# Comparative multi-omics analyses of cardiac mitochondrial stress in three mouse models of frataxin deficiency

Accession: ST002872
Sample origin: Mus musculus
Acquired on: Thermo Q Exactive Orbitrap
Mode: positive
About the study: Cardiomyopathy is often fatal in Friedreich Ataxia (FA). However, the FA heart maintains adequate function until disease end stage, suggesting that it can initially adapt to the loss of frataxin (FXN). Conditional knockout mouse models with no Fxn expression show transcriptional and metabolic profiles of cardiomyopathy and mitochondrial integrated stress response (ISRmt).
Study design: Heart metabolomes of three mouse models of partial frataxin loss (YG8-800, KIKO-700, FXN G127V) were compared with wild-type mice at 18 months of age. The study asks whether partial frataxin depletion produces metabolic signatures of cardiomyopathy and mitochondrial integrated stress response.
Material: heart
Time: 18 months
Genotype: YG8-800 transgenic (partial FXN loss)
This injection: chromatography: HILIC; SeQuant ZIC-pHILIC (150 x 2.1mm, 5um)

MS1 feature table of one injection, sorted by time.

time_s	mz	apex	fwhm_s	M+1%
397	104.070	3.8e5	17	-
397	132.102	3.0e5	20	-
397	144.927	8.8e4	14	-
397	189.123	8.8e4	11	-
397	165.102	5.0e4	21	-
397	168.946	4.8e4	13	-
398	202.155	2.4e5	9	9
398	144.982	1.0e5	24	-
400	246.090	1.1e5	9	-
400	206.027	6.7e4	13	-
400	146.980	4.7e4	23	-
400	146.165	4.5e4	30	-
400	140.071	4.2e4	10	-
401	258.170	3.0e5	12	17
401	169.061	2.3e5	14	8
401	352.061	5.0e4	14	-
401	213.123	4.5e4	17	-
401	244.111	4.2e4	10	-
401	241.049	3.4e4	25	-
401	149.107	3.4e4	17	-
401	261.101	3.3e4	9	-
401	174.149	3.3e4	22	-
402	219.170	1.5e5	8	11
402	207.170	4.9e4	6	-
402	172.116	4.7e4	35	-
402	351.166	3.0e4	10	-
403	132.102	4.2e5	6	-
403	304.222	2.2e5	17	16
403	186.124	1.3e5	99	22
403	151.137	8.9e4	8	-
403	292.053	7.1e4	14	-
403	328.223	6.1e4	15	22
403	295.027	5.3e4	12	-
403	188.032	4.8e4	23	-
403	226.024	4.1e4	13	-
403	196.064	4.0e4	10	-
403	140.068	3.4e4	14	-
403	108.068	3.2e4	31	-
405	207.112	1.3e5	10	-
405	397.111	1.1e5	8	21
405	250.051	1.0e5	10	-
405	289.103	8.6e4	12	-
405	190.086	8.0e4	12	-
405	166.080	7.9e4	8	-
405	311.085	7.0e4	13	28
405	255.091	6.0e4	14	-
405	421.138	4.4e4	12	-
405	167.083	4.2e4	10	-
405	89.071	3.1e4	30	-
405	540.195	3.0e4	5	-
405	246.145	3.0e4	12	-
405	107.049	3.0e4	10	-
406	121.084	4.0e5	12	-
406	118.065	2.7e5	9	-
406	144.081	2.1e5	10	10
406	166.079	1.0e5	9	-
406	103.054	9.9e4	12	-
406	139.084	9.2e4	10	-
406	166.093	8.4e4	13	-
406	131.049	5.6e4	9	-
406	270.058	4.7e4	12	-
406	250.043	4.3e4	14	-
406	268.008	3.7e4	14	-
406	251.076	3.6e4	10	-
406	120.076	3.3e4	6	-
407	98.058	4.2e5	10	-
407	134.129	1.4e5	14	-
407	149.060	7.7e4	19	-
407	117.102	6.6e4	15	-
407	85.028	5.7e4	8	-
407	134.117	5.3e4	15	-
407	114.032	3.7e4	9	-
407	523.104	3.1e4	5	-
407	83.063	3.0e4	15	-
409	336.043	1.0e5	10	-
409	274.975	6.3e4	6	-
409	360.069	5.0e4	11	-
409	77.073	4.5e4	14	-
409	157.133	4.0e4	40	-
409	188.128	4.0e4	9	-
410	148.982	2.6e5	9	-
410	148.097	2.1e5	10	-
410	151.149	9.7e4	11	-
410	102.091	6.7e4	270	-
410	190.008	6.0e4	9	-
410	181.014	4.5e4	43	-
410	327.008	3.6e4	34	-
410	237.087	3.4e4	11	-
410	164.956	3.2e4	9	-
411	259.103	3.4e4	6	-
412	204.154	2.1e5	8	-
412	116.107	1.1e5	19	-
412	166.052	1.1e5	29	-
412	152.070	9.9e4	19	-
412	204.199	7.9e4	5	-
412	204.073	4.2e4	6	-
412	168.946	4.0e4	5	-
412	392.287	3.7e4	35	-
414	236.073	5.9e4	17	-
414	290.207	4.1e4	5	-
